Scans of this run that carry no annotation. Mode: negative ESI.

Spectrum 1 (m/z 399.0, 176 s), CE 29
197.9 <1.000> 198.9 <0.479> 199.9 <0.539>

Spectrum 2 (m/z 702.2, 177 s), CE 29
487.2 <0.306> 488.3 <0.025> 517.4 <0.025> 519.3 <0.436> 520.4 <0.035> 582.4 <0.044> 608.4 <0.060> 626.4 <0.761> 627.4 <0.094> 640.5 <0.047> 652.3 <0.030> 658.4 <0.052> 670.2 <1.000> 671.3 <0.156> 684.4 <0.352> 685.4 <0.052>

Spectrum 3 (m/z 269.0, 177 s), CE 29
100.7 <0.084> 112.9 <0.066> 142.9 <0.036> 158.8 <0.057> 160.9 <1.000>

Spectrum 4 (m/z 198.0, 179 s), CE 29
71.7 <0.021> 180.9 <1.000> 181.9 <0.091>

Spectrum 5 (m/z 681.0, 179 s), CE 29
357.3 <0.077> 519.1 <1.000>

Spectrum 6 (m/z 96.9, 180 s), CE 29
52.7 <0.031> 96.7 <1.000>

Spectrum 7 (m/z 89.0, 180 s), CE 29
87.9 <0.203> 88.7 <1.000>

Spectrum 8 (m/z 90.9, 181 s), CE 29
58.9 <0.001> 59.9 <0.002> 71.9 <0.001> 77.0 <0.002> 90.8 <1.000>

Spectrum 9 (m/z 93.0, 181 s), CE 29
60.9 <0.007> 72.0 <0.001> 92.7 <1.000>

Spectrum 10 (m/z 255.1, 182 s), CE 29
167.8 <0.030> 211.0 <0.063> 212.0 <0.302> 213.1 <0.034> 236.9 <0.042> 240.1 <1.000> 241.0 <0.175> 255.1 <0.600>

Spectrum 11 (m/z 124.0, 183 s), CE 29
59.7 <0.036> 61.7 <1.000> 78.5 <0.047> 79.6 <0.759> 91.9 <0.026> 103.8 <0.049> 104.8 <0.287> 105.7 <0.032> 107.8 <0.023> 123.8 <0.569>

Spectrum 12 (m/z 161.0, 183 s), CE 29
58.6 <0.111> 70.7 <0.092> 72.7 <0.275> 83.0 <0.117> 84.9 <0.150> 86.7 <0.070> 88.9 <0.295> 96.8 <0.282> 98.8 <0.109> 100.7 <0.372> 102.8 <0.073> 112.8 <0.542> 114.7 <0.138> 116.7 <1.000> 125.0 <0.035> 128.8 <0.060> 130.2 <0.094> 131.0 <0.727> 132.2 <0.083> 132.9 <0.548> 142.9 <0.291> 161.0 <0.261>

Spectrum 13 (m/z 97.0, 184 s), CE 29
52.8 <0.031> 96.7 <1.000>

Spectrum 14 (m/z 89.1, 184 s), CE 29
87.8 <0.152> 88.8 <1.000>

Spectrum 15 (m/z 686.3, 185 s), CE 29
609.4 <0.060> 610.3 <0.059> 654.4 <1.000> 655.4 <0.282>

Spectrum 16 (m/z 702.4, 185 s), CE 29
487.2 <0.285> 488.2 <0.053> 517.3 <0.028> 519.3 <0.284> 520.3 <0.046> 582.4 <0.026> 608.3 <0.033> 626.3 <1.000> 627.3 <0.188> 640.3 <0.032> 652.3 <0.024> 658.4 <0.038> 670.3 <0.839> 671.3 <0.202> 684.3 <0.346> 685.4 <0.088>

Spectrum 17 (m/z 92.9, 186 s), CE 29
72.9 <0.005> 92.8 <1.000>

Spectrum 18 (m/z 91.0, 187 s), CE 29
58.9 <0.003> 76.0 <0.001> 88.9 <0.010> 90.7 <1.000>

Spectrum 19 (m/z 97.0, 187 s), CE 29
52.7 <0.025> 96.7 <1.000>

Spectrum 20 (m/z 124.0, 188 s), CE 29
59.7 <0.028> 61.6 <1.000> 79.7 <0.876> 91.0 <0.028> 91.9 <0.078> 92.8 <0.023> 94.6 <0.030> 103.9 <0.090> 104.9 <0.148> 105.9 <0.046> 123.9 <0.548>

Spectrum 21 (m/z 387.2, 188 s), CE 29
112.9 <0.043> 118.9 <0.048> 130.9 <0.026> 142.9 <0.133> 158.9 <0.073> 161.0 <1.000> 178.9 <0.593> 189.1 <0.042> 207.0 <0.506> 224.9 <0.443> 328.7 <0.027> 369.1 <0.042>

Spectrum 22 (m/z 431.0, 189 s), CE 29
189.1 <0.036> 269.1 <0.038> 276.4 <0.076> 277.1 <0.032> 285.0 <0.035> 295.0 <0.033> 299.2 <0.021> 315.5 <0.046> 316.2 <0.131> 325.9 <0.044> 336.2 <0.033> 345.2 <0.025> 373.2 <0.041> 385.1 <0.202> 386.4 <0.051> 387.1 <1.000> 399.2 <0.027> 404.0 <0.022> 405.1 <0.027> 413.2 <0.073> 414.4 <0.054> 415.1 <0.045>

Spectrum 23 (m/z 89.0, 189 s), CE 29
87.9 <0.171> 88.8 <1.000>

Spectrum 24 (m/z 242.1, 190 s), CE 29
224.9 <1.000> 225.8 <0.065>

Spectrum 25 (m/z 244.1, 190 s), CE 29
226.2 <0.170> 226.9 <1.000> 227.9 <0.090>

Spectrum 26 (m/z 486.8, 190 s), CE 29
224.9 <0.042> 226.9 <0.036> 242.0 <1.000> 243.2 <0.198> 243.9 <0.746>

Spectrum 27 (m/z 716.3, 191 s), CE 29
517.2 <0.071> 518.4 <0.021> 519.4 <0.030> 640.3 <0.065> 641.4 <0.035> 666.4 <0.022> 684.4 <1.000> 685.4 <0.347> 698.4 <0.076> 699.4 <0.023>

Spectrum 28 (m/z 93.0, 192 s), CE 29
71.9 <0.001> 73.0 <0.007> 92.7 <1.000>

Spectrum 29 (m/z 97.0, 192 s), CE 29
52.7 <1.000>

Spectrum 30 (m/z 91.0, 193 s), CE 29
89.9 <0.136> 90.9 <1.000>

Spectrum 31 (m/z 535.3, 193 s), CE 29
373.1 <0.025> 435.2 <0.021> 503.3 <1.000> 504.4 <0.183> 517.3 <0.084>

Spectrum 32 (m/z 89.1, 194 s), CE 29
70.8 <0.011> 88.8 <1.000>

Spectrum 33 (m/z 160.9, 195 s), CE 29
58.9 <0.121> 70.7 <0.087> 72.7 <0.435> 80.8 <0.072> 82.8 <0.080> 84.7 <0.097> 88.8 <0.300> 96.9 <0.248> 98.8 <0.127> 100.9 <0.341> 102.8 <0.056> 112.8 <0.466> 114.8 <0.144> 115.8 <0.038> 116.8 <1.000> 124.6 <0.052> 128.9 <0.075> 130.7 <0.939> 132.6 <0.626> 142.1 <0.073> 143.0 <0.234> 161.0 <0.273>

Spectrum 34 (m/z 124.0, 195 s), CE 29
59.9 <0.077> 60.7 <0.029> 61.8 <1.000> 78.9 <0.124> 79.7 <0.803> 90.7 <0.037> 91.8 <0.061> 103.9 <0.039> 104.9 <0.127> 105.9 <0.062> 123.9 <0.497>

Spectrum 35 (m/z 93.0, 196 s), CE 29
74.0 <0.004> 92.7 <1.000>

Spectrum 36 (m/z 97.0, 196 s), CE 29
52.8 <0.030> 96.7 <1.000>

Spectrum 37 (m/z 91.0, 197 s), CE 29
89.8 <0.133> 90.7 <1.000>

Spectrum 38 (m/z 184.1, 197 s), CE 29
68.8 <0.111> 88.9 <0.756> 89.9 <0.136> 91.9 <0.138> 114.9 <0.152> 120.9 <0.302> 122.9 <0.184> 124.0 <0.140> 132.9 <0.184> 134.9 <0.103> 138.9 <0.451> 140.0 <0.136> 140.9 <0.326> 145.2 <0.103> 146.0 <0.157> 146.9 <0.257> 150.9 <0.114> 152.9 <0.142> 155.0 <0.297> 163.7 <0.217> 164.9 <0.827> 165.9 <1.000>

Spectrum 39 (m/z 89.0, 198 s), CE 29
70.8 <0.012> 74.9 <0.005> 88.8 <1.000>

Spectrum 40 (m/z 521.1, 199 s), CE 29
329.2 <0.909> 340.1 <0.024> 356.6 <0.022> 357.5 <0.033> 359.0 <1.000> 360.0 <0.026>

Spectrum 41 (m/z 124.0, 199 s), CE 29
59.8 <0.052> 60.9 <0.049> 61.7 <1.000> 79.2 <0.370> 79.9 <0.746> 90.8 <0.022> 91.7 <0.061> 92.8 <0.033> 103.7 <0.060> 104.8 <0.271> 105.7 <0.076> 107.8 <0.020> 123.7 <0.563>

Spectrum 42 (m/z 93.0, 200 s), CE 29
72.9 <0.001> 92.8 <1.000>

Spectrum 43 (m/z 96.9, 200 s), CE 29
52.7 <0.025> 96.7 <1.000>

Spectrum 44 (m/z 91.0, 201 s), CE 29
72.9 <0.002> 76.0 <0.001> 76.9 <0.001> 90.8 <1.000>

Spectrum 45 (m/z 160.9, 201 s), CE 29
58.8 <0.105> 70.7 <0.039> 72.8 <0.281> 80.9 <0.044> 82.8 <0.096> 84.8 <0.098> 86.6 <0.064> 88.7 <0.300> 96.9 <0.218> 98.9 <0.051> 100.8 <0.348> 112.9 <0.401> 114.9 <0.118> 116.8 <1.000> 124.7 <0.060> 129.0 <0.059> 129.9 <0.053> 130.9 <0.711> 132.9 <0.448> 142.8 <0.259> 146.8 <0.035> 160.9 <0.238>

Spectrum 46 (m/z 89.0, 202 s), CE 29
70.8 <0.010> 88.7 <1.000>

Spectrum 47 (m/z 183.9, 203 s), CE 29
68.7 <0.120> 88.8 <0.890> 89.9 <0.212> 90.9 <0.143> 91.7 <0.144> 113.0 <0.107> 114.9 <0.171> 119.8 <0.148> 120.9 <0.135> 124.0 <0.210> 131.9 <0.119> 134.2 <0.100> 138.8 <0.473> 139.9 <0.193> 140.9 <0.101> 144.8 <0.166> 146.0 <0.239> 147.0 <0.348> 154.8 <0.170> 164.9 <0.851> 165.9 <1.000> 167.0 <0.097>

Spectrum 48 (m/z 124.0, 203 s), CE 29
59.8 <0.051> 61.7 <1.000> 79.2 <0.147> 79.8 <0.517> 80.7 <0.022> 90.8 <0.048> 91.9 <0.039> 93.0 <0.021> 103.8 <0.105> 104.9 <0.229> 105.9 <0.023> 123.8 <0.512>

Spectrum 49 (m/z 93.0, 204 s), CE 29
72.0 <0.001> 73.9 <0.004> 92.7 <1.000>

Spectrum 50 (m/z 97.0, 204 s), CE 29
52.8 <1.000>

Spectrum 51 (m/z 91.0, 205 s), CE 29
89.7 <0.105> 90.7 <1.000>

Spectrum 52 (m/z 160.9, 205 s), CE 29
58.8 <0.154> 70.9 <0.059> 72.9 <0.274> 80.9 <0.099> 82.7 <0.153> 84.9 <0.146> 88.8 <0.220> 96.8 <0.244> 98.8 <0.073> 100.8 <0.394> 112.8 <0.847> 114.7 <0.165> 116.7 <1.000> 117.9 <0.048> 124.9 <0.102> 129.5 <0.131> 130.4 <0.113> 131.0 <0.834> 132.8 <0.526> 140.9 <0.041> 142.9 <0.340> 161.0 <0.290>

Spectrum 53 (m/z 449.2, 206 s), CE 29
239.0 <0.188> 240.8 <1.000> 242.0 <0.063> 256.9 <0.693> 257.9 <0.036> 259.1 <0.036> 275.2 <0.021>

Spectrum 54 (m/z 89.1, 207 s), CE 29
70.8 <0.011> 74.9 <0.003> 88.8 <1.000>

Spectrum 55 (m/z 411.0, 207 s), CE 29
130.8 <0.034> 143.0 <0.085> 147.0 <0.033> 148.9 <0.191> 160.9 <0.700> 188.9 <0.092> 203.0 <0.069> 220.8 <1.000>

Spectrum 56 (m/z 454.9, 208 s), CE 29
220.8 <0.221> 244.1 <0.308> 275.1 <0.257> 291.1 <0.135> 293.2 <0.164> 324.8 <0.237> 329.2 <0.146> 340.0 <0.592> 366.0 <0.244> 371.0 <0.321> 390.3 <0.161> 391.4 <0.558> 395.3 <0.551> 410.1 <0.224> 413.1 <0.429> 414.5 <0.205> 417.4 <0.120> 426.8 <0.141> 436.1 <0.201> 437.6 <1.000> 439.3 <0.318> 445.9 <0.564>

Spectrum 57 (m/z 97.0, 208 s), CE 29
52.8 <0.033> 96.7 <1.000>

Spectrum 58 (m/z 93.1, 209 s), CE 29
72.9 <0.002> 73.9 <0.004> 92.7 <1.000>

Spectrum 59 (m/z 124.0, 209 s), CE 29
59.8 <0.068> 60.9 <0.076> 61.8 <1.000> 78.4 <0.021> 79.6 <0.781> 90.8 <0.050> 91.8 <0.055> 92.8 <0.028> 94.8 <0.023> 103.8 <0.084> 104.6 <0.284> 106.0 <0.024> 123.9 <0.506>

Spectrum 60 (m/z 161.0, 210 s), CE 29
58.8 <0.166> 70.8 <0.068> 72.8 <0.320> 82.7 <0.130> 84.8 <0.087> 86.8 <0.122> 88.8 <0.232> 96.9 <0.256> 98.8 <0.072> 100.9 <0.419> 112.9 <0.725> 114.3 <0.056> 114.9 <0.214> 116.7 <1.000> 117.9 <0.078> 124.6 <0.071> 128.9 <0.068> 130.0 <0.063> 131.0 <0.854> 132.9 <0.539> 142.8 <0.302> 160.9 <0.210>

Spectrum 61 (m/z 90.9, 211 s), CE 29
89.1 <0.014> 90.7 <1.000>

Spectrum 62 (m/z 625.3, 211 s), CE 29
397.2 <0.252> 415.2 <0.041> 607.3 <1.000>

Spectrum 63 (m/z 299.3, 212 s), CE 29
96.9 <0.096> 138.9 <0.104> 142.9 <0.299> 149.0 <0.233> 155.1 <0.162> 157.1 <0.043> 165.0 <0.196> 180.8 <0.294> 182.3 <0.061> 182.9 <0.734> 184.0 <0.066> 193.1 <0.143> 199.0 <0.081> 201.0 <1.000> 202.0 <0.116> 211.0 <0.167> 219.1 <0.318> 220.2 <0.049> 263.1 <0.596> 264.2 <0.105> 281.1 <0.430> 282.0 <0.069>

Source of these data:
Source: Nicotiana tabacum
Sample: material: leaf; method: LC-MS negative ion mode, Thermo LTQ; strain: White Burley
Title: M-CMV infected Nicotiana tabacum
Accession: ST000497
